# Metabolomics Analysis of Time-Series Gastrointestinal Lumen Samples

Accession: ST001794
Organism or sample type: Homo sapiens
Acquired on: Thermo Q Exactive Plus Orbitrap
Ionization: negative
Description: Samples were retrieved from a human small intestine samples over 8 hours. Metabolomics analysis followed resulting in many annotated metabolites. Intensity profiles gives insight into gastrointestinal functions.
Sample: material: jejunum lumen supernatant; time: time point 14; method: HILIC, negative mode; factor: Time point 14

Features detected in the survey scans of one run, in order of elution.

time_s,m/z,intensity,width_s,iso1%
13,101.9322,1.9e5,1,-
13,98.9374,7.7e4,2,-
14,85.0026,9.6e4,12,-
15,61.9867,6.0e5,3,-
15,101.9322,2.0e5,2,-
16,119.9452,1.5e5,4,-
16,61.9867,6.1e5,1,-
16,94.9233,2.7e5,4,-
17,112.9839,4.9e5,11,-
17,75.0071,9.0e4,6,-
17,98.9374,8.2e4,5,-
17,89.0227,3.7e5,1,-
17,119.9452,1.5e5,2,-
18,65.0129,2.7e5,2,-
19,132.8661,4.2e5,2,-
19,134.8929,1.2e5,8,-
19,144.9217,5.2e5,13,-
19,132.8661,4.2e5,2,-
20,89.0227,4.0e5,2,-
20,75.0071,9.4e4,3,-
21,119.9452,1.5e5,5,-
21,134.8931,1.1e5,2,-
21,98.9374,8.0e4,2,-
21,94.9234,2.8e5,10,-
21,116.0236,1.0e5,1,-
22,132.8661,4.5e5,5,-
22,61.9867,6.1e5,11,-
23,89.0227,3.5e5,3,-
23,98.9374,8.9e4,2,-
24,84.0074,2.3e5,5,-
24,96.9584,1.3e5,5,-
24,116.0237,1.2e5,8,-
25,98.9374,7.9e4,2,-
25,112.9839,4.7e5,2,-
25,75.0071,8.5e4,3,-
25,89.0227,3.4e5,3,-
26,134.8929,1.2e5,6,-
26,75.0071,8.3e4,1,-
27,101.9320,2.0e5,2,-
27,112.9839,4.9e5,3,-
28,102.9551,1.0e5,1,-
28,75.0071,8.7e4,2,-
29,84.0074,2.5e5,3,4
29,65.0129,2.9e5,6,-
29,96.9584,1.6e5,5,-
29,85.0027,1.2e5,6,-
30,138.0179,1.1e5,56,-
31,101.9320,2.0e5,4,-
31,119.9452,1.5e5,12,-
31,102.9551,1.1e5,3,-
31,132.8661,4.2e5,4,-
32,94.9234,2.9e5,5,-
32,112.9839,4.7e5,3,-
32,102.9551,1.1e5,2,-
32,96.9584,9.1e4,1,-
32,89.0227,3.6e5,2,-
32,134.8929,1.3e5,6,-
32,75.0071,8.9e4,5,-
32,121.0277,7.6e4,6,-
32,144.9217,5.3e5,6,-
32,132.8661,4.1e5,1,-
33,112.9839,4.8e5,2,-
34,102.9551,1.1e5,2,-
34,112.9839,4.9e5,5,-
34,132.8661,3.9e5,4,-
34,84.0074,1.8e5,3,-
34,140.9843,1.0e5,12,-
35,94.9234,2.7e5,3,-
35,98.9374,8.5e4,6,-
35,84.0074,2.2e5,2,-
35,96.9584,1.4e5,6,-
35,116.0237,1.1e5,10,-
36,134.8929,1.4e5,3,-
37,132.8661,4.1e5,2,-
37,84.0075,1.5e5,2,-
38,134.8929,1.2e5,6,-
38,61.9867,6.0e5,6,-
38,89.0227,3.7e5,1,-
38,98.9375,8.8e4,3,-
38,75.0071,8.3e4,4,-
38,94.9234,2.8e5,9,-
39,98.9374,9.2e4,2,-
39,75.0071,8.7e4,2,-
40,89.0227,3.8e5,2,-
40,132.8661,4.0e5,1,-
41,61.9867,6.1e5,6,-
41,102.9551,1.1e5,9,-
42,116.9191,1.3e5,34,-
42,132.8661,3.9e5,1,-
42,121.0277,7.4e4,2,-
42,84.0074,2.1e5,4,5
42,96.9584,1.3e5,7,-
43,85.0027,9.8e4,4,-
43,75.0071,9.6e4,7,-
43,89.0227,3.7e5,3,-
44,134.8929,1.3e5,4,-
44,132.8661,4.0e5,3,-
44,98.9374,8.9e4,1,-
45,112.9839,4.9e5,4,-
45,101.9320,2.2e5,6,-
45,65.0129,2.2e5,1,-
46,132.8661,4.0e5,2,-
46,102.9551,1.1e5,3,-
46,89.0227,3.6e5,3,-
47,144.9217,5.4e5,7,-
47,134.8932,1.0e5,2,-
47,98.9374,8.4e4,1,-
47,116.0237,1.1e5,2,-
47,84.0074,2.0e5,3,-
48,89.0227,3.6e5,3,-
48,96.9585,1.3e5,0,-
48,84.0074,2.0e5,1,-
48,141.0190,1.1e5,2,-
49,84.0074,2.3e5,19,-
49,96.9584,1.5e5,3,-
49,118.0029,8.6e4,2,-
49,94.9234,2.8e5,3,-
49,119.9452,1.6e5,15,-
49,98.9374,8.0e4,1,-
49,101.9320,2.1e5,2,-
49,298.9416,8.4e4,1,-
50,90.0081,4.2e5,2,4
50,102.9551,1.1e5,7,-
50,85.0027,9.8e4,52,-
50,132.8661,3.8e5,4,-
51,98.9473,8.9e4,1,-
51,89.0227,3.5e5,2,-
51,86.0054,7.8e4,1,-
51,87.0018,3.0e5,1,-
51,98.9474,2.4e5,1,-
52,489.2757,3.7e5,2,30
52,134.8932,1.3e5,3,-
53,112.9839,4.4e5,3,-
53,254.9957,9.4e4,2,-
53,132.0186,7.8e4,2,-
53,92.9263,3.5e5,2,-
53,208.9747,1.7e5,2,-
53,119.9453,1.4e5,6,-
54,203.0005,4.8e5,2,7
54,230.9955,2.8e5,2,7
54,94.9234,2.3e5,6,-
54,271.0271,2.0e5,3,16
54,96.9584,1.2e5,4,-
54,193.0487,8.2e4,2,-
54,116.9268,3.4e5,4,-
54,301.9966,2.4e5,2,15
54,192.9797,2.2e5,2,-
54,206.9955,2.0e5,2,-
54,92.9263,3.3e5,4,-
55,94.0030,4.3e5,2,-
55,270.9907,1.2e5,2,14
55,140.9844,1.1e5,34,-
55,216.9798,9.8e4,2,-
55,98.9541,1.4e5,2,-
55,75.0071,8.7e4,31,-
56,202.9641,1.1e5,2,-
57,339.0164,5.9e5,2,15
57,217.0162,4.5e5,2,7
57,112.9839,4.3e5,3,-
57,218.9954,2.4e5,3,7
57,101.9320,2.1e5,9,-
57,215.0005,2.9e5,2,-
57,297.0061,2.4e5,3,16
57,116.9268,2.9e5,5,-
57,329.0322,1.7e5,2,15
57,423.0011,9.9e4,2,-
57,232.9748,8.7e4,2,-
58,206.9954,4.2e5,2,-
58,93.0077,3.3e5,2,-
58,295.0268,1.5e5,2,-
58,198.9869,1.3e5,2,-
58,163.0382,1.2e5,2,-
58,275.0219,1.1e5,3,-
58,437.0529,1.1e5,2,-
58,325.0010,8.2e4,2,-
58,261.0062,4.9e5,2,8
58,323.0217,1.0e5,3,17
59,115.9190,5.8e5,2,-
59,144.9217,4.5e5,2,-
59,215.9958,1.7e5,2,10
59,125.0225,7.8e4,3,-
59,357.0271,1.8e5,4,14
59,218.0114,1.6e5,2,-
59,231.9907,9.7e4,2,-
60,285.0062,5.2e5,2,-
60,259.0269,3.9e5,2,10
60,309.0425,2.9e5,2,13
60,421.0581,9.6e4,2,25
60,216.9798,6.1e5,2,-
60,65.0129,3.3e5,16,5
60,109.0276,3.3e5,2,7
60,228.9799,2.4e5,2,-
60,189.9841,9.4e4,2,-
60,271.9858,9.2e4,2,-
60,79.9557,8.4e4,2,-
60,163.0245,1.7e5,2,-
61,144.9217,4.7e5,2,-
61,65.0129,3.7e5,2,-
61,194.9589,2.9e5,2,-
61,234.9728,1.1e5,2,-
